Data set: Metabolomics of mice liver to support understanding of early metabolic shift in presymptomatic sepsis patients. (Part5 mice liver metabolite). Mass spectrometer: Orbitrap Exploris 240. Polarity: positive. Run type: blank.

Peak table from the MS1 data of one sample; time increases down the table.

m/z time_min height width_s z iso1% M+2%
760.222 11.21 6.0e4 5 - - -
502.840 11.21 5.9e4 7 - - -
97.101 11.22 6.8e4 20 - - -
133.961 11.22 5.3e4 7 - - -
389.306 11.24 1.1e5 3 - - -
175.090 11.24 8.7e4 116 - - -
350.947 11.24 7.4e4 20 - - -
716.437 11.24 5.8e4 7 - - -
732.447 11.25 3.9e5 6 1 49 -
540.411 11.25 2.4e5 7 - - -
109.065 11.25 7.8e4 86 - - -
472.780 11.25 7.6e4 16 - - -
225.185 11.25 6.2e4 7 - - -
187.133 11.25 6.0e4 8 - - -
89.964 11.25 5.2e4 7 - - -
309.240 11.26 1.1e5 9 - - -
470.351 11.26 8.9e4 10 - - -
315.134 11.26 7.2e4 22 - - -
571.461 11.26 6.4e4 5 - - -
533.341 11.26 5.3e4 7 - - -
267.231 11.27 9.9e4 53 - - -
471.796 11.27 7.5e4 6 - - -
615.488 11.27 7.3e4 5 - - -
131.070 11.27 6.8e4 9 - - -
347.126 11.27 6.6e4 7 - - -
287.149 11.27 6.1e4 9 - - -
103.075 11.27 6.1e4 3 - - -
269.248 11.28 3.4e5 7 1 18 -
496.385 11.28 2.1e5 6 - - -
557.348 11.28 1.2e5 22 - - -
281.211 11.28 6.7e4 7 - - -
446.802 11.28 5.9e4 5 - - -
556.342 11.29 1.3e5 5 - - -
315.253 11.29 9.7e4 11 - - -
313.178 11.29 6.9e4 7 - - -
287.269 11.29 6.2e4 5 - - -
440.869 11.29 6.2e4 12 - - -
688.421 11.30 2.8e5 7 1 53 -
280.263 11.30 2.3e5 5 - - -
221.117 11.30 1.0e5 163 - - -
477.301 11.30 1.0e5 89 - - -
163.075 11.30 7.2e4 13 - - -
587.868 11.30 7.2e4 9 - - -
150.112 11.30 6.2e4 23 - - -
644.395 11.31 2.6e5 6 1 52 -
426.324 11.31 1.4e5 9 - - -
601.373 11.31 1.1e5 7 - - -
448.336 11.31 1.0e5 7 - - -
834.612 11.31 9.2e4 9 - - -
511.327 11.31 8.0e4 7 - - -
285.206 11.31 5.7e4 9 - - -
600.369 11.32 1.5e5 6 - - -
311.257 11.32 7.3e4 5 - - -
369.384 11.32 7.1e4 28 - - -
183.138 11.32 6.6e4 9 - - -
496.421 11.32 6.4e4 14 - - -
617.385 11.32 6.3e4 6 - - -
349.237 11.33 1.6e5 5 - - -
470.812 11.33 7.3e4 8 - - -
478.369 11.33 7.0e4 7 - - -
181.987 11.33 6.2e4 4 - - -
127.075 11.33 6.1e4 13 - - -
207.159 11.33 6.0e4 9 - - -
196.126 11.33 5.9e4 5 - - -
70.065 11.35 9.1e4 94 - - -
483.409 11.35 7.6e4 7 - - -
343.296 11.35 6.9e4 8 - - -
88.022 11.36 6.2e4 5 - - -
686.440 11.37 1.6e5 209 - - -
790.587 11.37 1.4e5 9 1 53 -
113.096 11.37 7.5e4 35 - - -
287.149 11.37 6.5e4 8 - - -
565.855 11.37 6.2e4 6 - - -
404.312 11.38 1.2e5 7 - - -
377.326 11.38 9.2e4 7 - - -
479.371 11.38 8.4e4 26 - - -
96.044 11.38 8.3e4 95 - - -
220.935 11.38 6.9e4 5 - - -
143.070 11.38 6.5e4 12 - - -
125.032 11.39 9.1e4 34 - - -
198.185 11.39 9.0e4 176 - - -
573.359 11.39 8.5e4 31 - - -
746.563 11.40 3.2e5 8 1 39 -
289.274 11.40 2.2e5 22 - - -
564.359 11.40 7.2e4 16 - - -
609.380 11.41 9.8e4 38 - - -
470.351 11.41 7.2e4 5 - - -
716.437 11.41 5.6e4 10 - - -
521.773 11.42 1.2e5 9 - - -
75.811 11.42 7.5e4 83 - - -
185.154 11.42 7.4e4 26 - - -
492.364 11.42 6.8e4 3 - - -
632.277 11.42 6.2e4 6 - - -
197.117 11.42 5.5e4 9 - - -
193.159 11.42 5.1e4 6 - - -
192.008 11.43 6.0e4 7 - - -
495.224 11.44 8.4e4 38 - - -
491.309 11.44 8.4e4 9 - - -
579.362 11.44 7.9e4 20 - - -
323.916 11.44 7.5e4 34 - - -
326.147 11.44 6.5e4 12 - - -
431.778 11.44 6.3e4 7 - - -
229.143 11.44 6.0e4 6 - - -
282.204 11.44 5.1e4 5 - - -
168.102 11.45 9.5e4 22 - - -
144.066 11.45 8.4e4 62 - - -
103.050 11.45 6.0e4 7 - - -
246.178 11.45 5.7e4 6 - - -
366.373 11.45 4.9e4 6 - - -
365.303 11.47 8.1e4 7 - - -
446.802 11.47 5.9e4 6 - - -
97.101 11.47 5.2e4 5 - - -
631.393 11.48 7.5e4 11 - - -
532.710 11.48 5.7e4 5 - - -
359.243 11.49 8.0e4 15 - - -
193.970 11.49 7.2e4 7 - - -
206.988 11.49 5.8e4 5 - - -
75.260 11.49 5.7e4 16 - - -
142.086 11.49 5.5e4 5 - - -
448.351 11.50 5.9e4 3 - - -
397.272 11.50 5.8e4 6 - - -
111.080 11.51 7.5e4 37 - - -
528.768 11.51 5.5e4 9 - - -
548.452 11.52 2.2e5 22 - - -
735.573 11.52 1.1e5 37 - - -
237.185 11.52 7.3e4 33 - - -
193.122 11.52 7.1e4 25 - - -
491.309 11.52 6.9e4 7 - - -
87.085 11.53 9.4e4 12 - - -
518.813 11.53 8.5e4 23 - - -
584.437 11.53 7.0e4 4 - - -
569.382 11.53 6.7e4 9 - - -
639.398 11.53 6.6e4 6 - - -
521.829 11.54 9.3e4 14 - - -
512.795 11.54 9.2e4 36 - - -
565.855 11.54 8.9e4 13 - - -
361.222 11.54 6.2e4 6 - - -
152.969 11.54 5.0e4 10 - - -
181.987 11.55 1.0e5 7 - - -
331.889 11.55 8.6e4 70 - - -
470.351 11.55 8.5e4 5 - - -
131.070 11.55 8.4e4 20 - - -
549.455 11.55 7.8e4 14 - - -
336.326 11.55 7.7e4 24 - - -
564.359 11.55 6.3e4 3 - - -
87.077 11.56 2.7e5 43 - - -
127.112 11.56 8.0e4 39 - - -
183.138 11.56 7.6e4 10 - - -
747.568 11.56 7.3e4 5 - - -
244.227 11.56 6.8e4 11 - - -
529.332 11.56 6.7e4 5 - - -
157.084 11.56 6.7e4 5 - - -
440.267 11.56 6.3e4 6 - - -
295.226 11.56 6.0e4 6 - - -
85.101 11.58 7.4e4 34 - - -
804.490 11.58 7.4e4 19 - - -
319.284 11.58 6.3e4 5 - - -
448.337 11.59 8.5e4 4 - - -
139.112 11.59 8.4e4 108 - - -
246.863 11.59 6.6e4 7 - - -
196.126 11.59 6.3e4 3 - - -
483.409 11.60 2.5e5 8 - - -
441.298 11.60 1.1e5 286 - - -
125.032 11.60 7.8e4 16 - - -
172.170 11.60 7.5e4 15 - - -
759.223 11.60 7.2e4 9 - - -
129.055 11.61 9.8e4 141 - - -
313.178 11.61 6.8e4 13 - - -
229.143 11.61 6.5e4 6 - - -
632.277 11.61 6.4e4 6 - - -
268.227 11.61 6.1e4 5 - - -
472.780 11.62 7.3e4 4 - - -
193.159 11.62 6.8e4 6 - - -
129.048 11.62 6.4e4 18 - - -
369.429 11.62 6.4e4 10 - - -
143.070 11.62 6.2e4 13 - - -
371.363 11.63 3.0e5 5 - - -
340.358 11.63 1.9e5 24 - - -
395.356 11.63 8.1e4 7 - - -
760.465 11.63 6.5e4 5 - - -
233.175 11.63 6.4e4 10 - - -
533.341 11.63 6.0e4 5 - - -
661.312 11.64 3.1e5 82 - - -
272.258 11.64 2.1e5 6 - - -
135.102 11.64 7.7e4 32 - - -
404.311 11.64 7.2e4 5 - - -
136.990 11.64 6.9e4 12 - - -
347.125 11.64 6.3e4 12 - - -
285.206 11.64 6.1e4 4 - - -
255.232 11.65 4.4e5 6 1 17 -
277.214 11.65 1.4e5 6 - - -
237.221 11.65 1.4e5 6 - - -
339.251 11.65 9.2e4 4 - - -
267.268 11.65 7.6e4 32 - - -
158.118 11.65 5.7e4 5 - - -
253.143 11.66 7.2e4 14 - - -
144.983 11.66 7.1e4 31 - - -
97.101 11.66 6.0e4 8 - - -
535.335 11.67 9.0e4 38 - - -
197.117 11.67 7.3e4 11 - - -
337.235 11.69 8.2e4 4 - - -
213.160 11.69 7.2e4 6 - - -
359.243 11.69 6.5e4 8 - - -
187.133 11.70 7.0e4 47 - - -
129.091 11.70 7.0e4 11 - - -
84.044 11.70 6.8e4 10 - - -
153.127 11.70 6.5e4 7 - - -
595.372 11.71 8.3e4 20 - - -
249.206 11.71 8.3e4 53 - - -
326.147 11.71 6.2e4 9 - - -
691.351 11.72 1.7e5 58 - - -
471.796 11.72 1.7e5 7 - - -
402.358 11.72 1.2e5 25 - - -
747.567 11.72 9.6e4 6 - - -
428.381 11.72 6.9e4 11 - - -
556.442 11.72 6.8e4 15 - - -
268.227 11.72 6.5e4 5 - - -
388.342 11.73 9.3e4 9 - - -
448.350 11.73 7.5e4 18 - - -
702.537 11.74 3.6e5 7 1 35 -
270.316 11.74 1.2e5 7 - - -
127.075 11.74 8.3e4 48 - - -
215.126 11.74 7.7e4 11 - - -
187.096 11.74 6.4e4 10 - - -
183.174 11.74 5.6e4 4 - - -
282.204 11.74 5.6e4 9 - - -
393.298 11.75 2.7e5 13 - - -
538.150 11.75 1.1e5 3 - - -
241.180 11.75 7.2e4 11 - - -
537.150 11.76 1.8e5 5 - - -
469.329 11.76 1.0e5 72 - - -
135.117 11.76 7.4e4 32 - - -
131.070 11.76 7.1e4 12 - - -
103.050 11.76 6.1e4 15 - - -
365.303 11.76 6.0e4 4 - - -
631.393 11.77 8.0e4 12 - - -
209.190 11.77 7.8e4 45 - - -
491.309 11.77 7.5e4 6 - - -
347.125 11.77 7.1e4 5 - - -
177.956 11.77 6.6e4 5 - - -
181.987 11.78 7.3e4 7 - - -
89.964 11.78 6.6e4 10 - - -
716.437 11.78 5.7e4 5 - - -
601.374 11.80 8.7e4 5 - - -
311.164 11.80 8.5e4 5 - - -
183.138 11.80 8.4e4 75 - - -
213.185 11.80 6.9e4 21 - - -
315.134 11.80 6.4e4 8 - - -
774.557 11.80 6.2e4 5 - - -
431.777 11.81 9.5e4 16 - - -
269.211 11.81 7.8e4 114 - - -
143.107 11.81 7.2e4 5 - - -
415.211 11.81 7.1e4 7 - - -
653.408 11.81 6.0e4 3 - - -
193.970 11.81 5.7e4 6 - - -
253.946 11.81 5.6e4 5 - - -
380.301 11.81 5.4e4 3 - - -
230.890 11.82 6.4e4 4 - - -
103.075 11.82 6.0e4 6 - - -
369.384 11.83 2.2e5 9 - - -
271.206 11.83 1.2e5 13 - - -
337.272 11.83 9.4e4 53 - - -
444.405 11.83 8.7e4 30 - - -
197.154 11.83 8.1e4 136 - - -
244.191 11.83 7.7e4 34 - - -
397.272 11.83 7.3e4 8 - - -
380.337 11.83 6.8e4 10 - - -
309.240 11.83 6.8e4 6 - - -
193.159 11.83 5.7e4 4 - - -
503.822 11.84 3.2e5 4 - - -
427.378 11.84 2.6e5 35 - - -
470.812 11.84 1.5e5 10 - - -
481.817 11.84 6.9e4 9 - - -
571.461 11.85 2.9e5 7 - - -
730.532 11.85 1.0e5 9 - - -
225.185 11.85 6.9e4 5 - - -
804.490 11.85 6.5e4 16 - - -
608.386 11.85 6.2e4 6 - - -
343.296 11.85 5.6e4 9 - - -
734.570 11.86 1.4e5 103 - - -
521.829 11.86 7.0e4 19 - - -
551.345 11.87 9.2e4 21 - - -
579.361 11.87 7.3e4 12 - - -
136.990 11.87 6.8e4 17 - - -
287.269 11.87 6.7e4 12 - - -
449.360 11.88 1.0e5 37 - - -
213.160 11.88 7.1e4 10 - - -
220.935 11.88 6.2e4 7 - - -
686.505 11.89 2.2e5 8 1 31 -
337.932 11.89 6.9e4 7 - - -
609.881 11.89 6.2e4 8 - - -
215.127 11.89 6.0e4 7 - - -
434.852 11.90 7.8e4 42 - - -
135.117 11.90 7.5e4 13 - - -
237.221 11.90 7.2e4 10 - - -
365.303 11.90 7.1e4 9 - - -
336.326 11.90 5.8e4 3 - - -
377.229 11.92 2.3e5 6 - - -
270.279 11.92 1.4e5 6 - - -
495.224 11.92 8.9e4 54 - - -
197.117 11.92 7.7e4 20 - - -
139.075 11.92 7.6e4 37 - - -
315.134 11.92 7.6e4 42 - - -
521.773 11.92 7.4e4 4 - - -
183.174 11.92 6.8e4 52 - - -
106.086 11.92 6.5e4 3 - - -
196.126 11.92 6.5e4 12 - - -
587.868 11.92 5.9e4 9 - - -
348.275 11.93 9.2e4 5 - - -
554.410 11.93 8.2e4 9 - - -
163.075 11.93 8.0e4 11 - - -
172.170 11.94 6.5e4 18 - - -
190.988 11.94 6.0e4 7 - - -
440.870 11.94 5.5e4 5 - - -
496.421 11.94 5.5e4 7 - - -
623.389 11.94 5.5e4 5 - - -
282.204 11.94 5.0e4 5 - - -
291.195 11.95 6.4e4 50 - - -
642.479 11.96 2.4e5 9 1 44 -
200.165 11.96 7.8e4 14 - - -
246.178 11.96 6.4e4 9 - - -
319.284 11.96 6.3e4 12 - - -
377.326 11.97 1.3e5 10 - - -
303.253 11.97 7.0e4 4 - - -
617.384 11.97 5.4e4 5 - - -
322.272 11.98 8.2e4 3 - - -
684.203 11.98 6.1e4 7 - - -
300.290 11.99 3.7e5 7 1 24 -
394.353 11.99 2.7e5 10 1 24 -
388.394 11.99 2.6e5 7 - - -
88.022 11.99 6.8e4 4 - - -
517.778 11.99 6.4e4 7 - - -
533.280 12.00 1.6e5 6 - - -
598.453 12.01 3.0e5 9 1 34 -
601.374 12.01 7.4e4 12 - - -
127.112 12.01 7.1e4 16 - - -
97.101 12.01 6.4e4 8 - - -
249.206 12.01 6.2e4 5 - - -
543.842 12.02 8.0e4 5 - - -
521.773 12.02 8.0e4 5 - - -
243.195 12.02 7.8e4 24 - - -
428.381 12.02 6.6e4 15 - - -
759.222 12.02 6.5e4 5 - - -
148.977 12.04 6.9e4 5 - - -
573.358 12.04 6.7e4 13 - - -
193.970 12.04 5.8e4 5 - - -
513.416 12.05 7.2e4 16 - - -
330.009 12.05 5.4e4 5 - - -
125.032 12.06 7.4e4 40 - - -
359.243 12.06 7.0e4 14 - - -
225.185 12.06 6.5e4 6 - - -
595.372 12.07 1.0e5 10 - - -
199.133 12.07 7.1e4 11 - - -
103.075 12.07 6.3e4 7 - - -
489.314 12.08 7.0e4 7 - - -
632.277 12.08 5.3e4 10 - - -
73.969 12.08 4.6e4 5 - - -
554.429 12.09 3.4e5 9 1 32 -
746.563 12.09 8.4e4 6 - - -
246.862 12.09 7.0e4 12 - - -
431.777 12.09 6.0e4 12 - - -
481.817 12.09 5.9e4 7 - - -
213.160 12.09 5.9e4 7 - - -
591.496 12.09 5.4e4 3 - - -
532.710 12.09 5.1e4 5 - - -
388.342 12.10 1.3e5 5 - - -
551.346 12.10 8.0e4 18 - - -
237.185 12.10 6.9e4 27 - - -
187.096 12.10 6.3e4 5 - - -
365.303 12.10 6.2e4 14 - - -
448.350 12.10 5.9e4 10 - - -
361.222 12.11 6.2e4 3 - - -
617.385 12.11 5.6e4 8 - - -
385.638 12.11 5.4e4 7 - - -
119.086 12.12 6.9e4 11 - - -
337.932 12.12 6.5e4 5 - - -
103.050 12.12 6.5e4 12 - - -
528.768 12.12 5.9e4 7 - - -
269.174 12.12 5.9e4 6 - - -
180.102 12.12 5.4e4 5 - - -
287.269 12.12 5.0e4 9 - - -
470.812 12.13 1.1e5 12 - - -
70.073 12.13 7.4e4 37 - - -
253.142 12.13 6.6e4 28 - - -
543.842 12.13 6.5e4 5 - - -
174.962 12.13 6.4e4 13 - - -
285.206 12.13 6.2e4 13 - - -
477.301 12.13 6.2e4 5 - - -
98.079 12.14 8.3e4 135 - - -
347.125 12.14 6.7e4 12 - - -
282.204 12.14 6.4e4 4 - - -
143.070 12.14 5.7e4 7 - - -
143.107 12.14 5.6e4 11 - - -
229.143 12.14 5.6e4 5 - - -
702.537 12.16 1.4e5 8 - - -
510.400 12.17 2.9e5 10 1 34 -
658.510 12.17 2.1e5 7 1 41 -
730.532 12.17 1.1e5 6 - - -
480.157 12.17 1.0e5 6 - - -
600.698 12.17 6.9e4 21 - - -
